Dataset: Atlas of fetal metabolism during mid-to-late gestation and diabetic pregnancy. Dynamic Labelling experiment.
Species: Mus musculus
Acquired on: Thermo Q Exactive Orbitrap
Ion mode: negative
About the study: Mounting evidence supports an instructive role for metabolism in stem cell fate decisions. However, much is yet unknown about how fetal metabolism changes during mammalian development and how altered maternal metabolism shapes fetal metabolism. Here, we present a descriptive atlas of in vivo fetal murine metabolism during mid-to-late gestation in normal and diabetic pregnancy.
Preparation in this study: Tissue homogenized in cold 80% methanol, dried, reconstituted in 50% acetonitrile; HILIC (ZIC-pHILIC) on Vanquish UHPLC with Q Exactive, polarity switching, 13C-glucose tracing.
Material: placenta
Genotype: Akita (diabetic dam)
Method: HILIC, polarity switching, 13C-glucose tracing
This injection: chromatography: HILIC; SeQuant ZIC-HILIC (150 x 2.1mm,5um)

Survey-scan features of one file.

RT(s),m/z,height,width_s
702,292.1905,7.4e3,54
702,416.8512,7.3e3,24
706,244.9044,9.8e4,174
706,128.0700,8.7e4,17
706,310.8762,7.7e4,171
706,187.1436,6.5e4,17
706,178.9324,2.3e4,434
706,523.9370,1.4e4,109
706,322.8833,1.1e4,164
706,348.8809,9.2e3,105
706,413.9573,8.2e3,24
706,158.0807,7.2e3,51
706,226.1070,7.1e3,24
706,207.1375,7.0e3,37
709,276.9308,2.3e4,451
709,343.8947,2.3e4,123
709,166.0467,1.3e4,34
709,229.9339,1.1e4,119
709,589.9086,1.1e4,74
709,499.9187,9.1e3,57
709,210.0789,8.6e3,64
709,94.9831,7.7e3,51
709,382.8496,7.1e3,24
713,220.9348,4.7e4,586
713,416.8402,2.7e4,164
713,156.9194,1.5e4,47
713,116.9318,1.4e4,85
713,482.8236,1.0e4,109
713,352.8585,8.4e3,37
713,300.8833,7.1e3,30
713,366.8422,7.0e3,40
716,377.9810,4.9e4,174
716,144.9738,3.4e4,126
716,116.9226,1.6e4,102
716,194.8949,1.6e4,47
716,297.9158,1.3e4,400
716,262.9181,1.1e4,115
716,398.8709,1.0e4,123
716,197.9016,9.1e3,44
716,178.0527,8.4e3,30
716,125.0591,7.5e3,30
719,360.8863,3.0e4,174
719,420.8529,2.2e4,123
719,166.0457,1.5e4,182
719,422.8414,1.1e4,133
723,136.8900,1.9e4,40
723,368.8816,1.0e4,99
723,250.0354,8.4e3,149
723,122.0312,7.7e3,54
723,328.8888,7.6e3,27
723,299.2578,7.4e3,27
726,460.8451,2.2e4,133
726,131.0347,1.7e4,77
726,542.7905,1.1e4,112
726,529.1601,9.0e3,13
729,485.1964,1.2e5,23
729,507.1781,1.7e4,20
729,246.8966,1.7e4,47
729,286.8892,1.5e4,57
729,407.1003,9.7e3,17
729,222.9253,8.7e3,54
733,134.8930,5.8e4,44
733,345.1262,4.4e4,24
733,367.1080,2.7e4,20
733,286.9107,2.4e4,54
733,246.0560,1.3e4,44
733,473.0718,1.3e4,13
733,327.9836,1.2e4,379
733,206.9099,9.7e3,164
733,72.9682,7.8e3,81
733,149.0592,7.5e3,40
733,83.0123,6.6e3,20
736,187.1185,1.9e4,20
736,180.9245,1.2e4,44
736,194.9135,1.1e4,24
736,437.8247,1.0e4,67
736,286.9238,9.6e3,85
740,159.1123,1.7e5,21
740,208.9331,4.2e4,54
740,210.9301,1.8e4,54
740,199.1049,1.6e4,14
740,217.0711,1.3e4,17
740,256.9136,1.0e4,38
740,288.9077,9.3e3,47
740,218.9093,8.9e3,119
740,305.2142,8.6e3,88
740,172.9910,8.1e3,47
740,115.0497,8.0e3,24
740,216.9204,7.8e3,68
740,177.0765,7.7e3,78
740,269.1019,6.4e3,24
743,392.8325,9.4e3,71
743,377.8580,8.9e3,27
746,380.8605,2.3e4,112
746,476.8173,1.6e4,105
746,120.9948,1.1e4,112
746,183.1011,1.1e4,347
746,498.8294,7.7e3,37
746,316.8802,6.9e3,40
746,355.8766,6.9e3,41
750,483.9449,2.0e4,129
750,433.9471,1.0e4,126
750,154.0493,7.2e3,27
753,298.9122,4.0e4,586
753,156.9535,3.4e4,136
753,358.8788,1.9e4,143
753,282.9096,1.7e4,180
753,442.8319,1.3e4,78
753,298.8945,1.0e4,115
753,370.8503,8.0e3,28
756,234.9200,2.7e4,315
756,166.9558,1.7e4,429
756,134.9839,1.1e4,27
756,234.9435,1.1e4,122
756,498.7984,8.1e3,61
756,135.0799,6.0e3,14
760,342.0425,1.1e5,14
760,240.0500,7.9e4,14
760,364.0245,5.4e4,10
760,386.0065,4.8e4,14
760,216.0499,4.4e4,14
760,172.0600,2.7e4,17
760,146.0442,1.8e4,20
760,184.9364,9.2e3,84
760,116.9327,9.0e3,74
760,129.9987,6.3e3,37
763,292.8901,3.6e4,132
763,176.9277,1.2e4,369
763,274.9238,9.3e3,102
767,145.9819,1.2e4,364
767,172.9642,7.8e3,44
767,140.9847,7.6e3,27
770,568.9519,1.6e4,33
770,546.0676,1.5e4,30
770,182.9870,1.0e4,441
770,221.0805,9.4e3,297
773,480.0959,1.9e4,30
773,263.0667,1.2e4,23
773,544.9451,1.1e4,20
773,329.0509,1.0e4,13
773,96.9911,9.8e3,422
773,205.0524,9.2e3,43
773,584.9249,9.2e3,23
773,135.0283,8.7e3,103
773,136.0387,7.6e3,20
777,459.1403,1.0e5,16
777,419.1479,9.3e4,16
777,115.9191,9.1e4,56
777,265.0558,8.8e4,20
777,251.0612,7.9e4,23
777,353.1764,7.5e4,16
777,525.1115,6.8e4,20
777,223.0864,6.4e4,20
777,143.0809,6.3e4,27
777,372.9988,5.1e4,27
777,269.0718,5.1e4,20
777,230.0743,5.0e4,27
777,287.0377,4.9e4,27
777,356.1843,4.8e4,30
777,440.1038,4.6e4,27
777,145.1013,4.5e4,20
777,334.1401,4.1e4,20
777,327.0299,4.0e4,27
777,141.0653,3.3e4,30
777,144.0439,3.2e4,701
777,412.9912,3.0e4,30
777,337.1841,3.0e4,37
777,448.9880,3.0e4,23
777,145.1042,3.0e4,16
777,199.0683,3.0e4,27
777,488.9802,2.7e4,27
777,329.1581,2.6e4,23
777,457.0179,2.6e4,20
777,321.0581,2.4e4,13
777,225.0817,2.3e4,20
777,263.0792,2.3e4,23
777,541.0856,2.3e4,13
777,267.0353,2.1e4,20
777,693.1986,2.0e4,13
777,435.1216,1.9e4,13
777,221.1533,1.9e4,478
777,186.1119,1.8e4,925
777,379.0409,1.8e4,16
777,504.9528,1.7e4,23
777,294.1777,1.6e4,629
777,560.9473,1.3e4,13
777,116.9193,1.2e4,26
777,331.0459,1.2e4,20
777,581.0780,1.2e4,20
777,588.9388,1.2e4,20
777,341.0562,1.2e4,16
777,145.0854,1.1e4,33
777,297.2421,1.1e4,299
777,221.1169,1.0e4,234
777,287.0224,1.0e4,13
780,300.0539,6.5e4,23
780,181.0577,6.1e4,27
780,146.0937,6.0e4,20
780,307.0275,5.4e4,20
780,235.1200,4.5e4,517
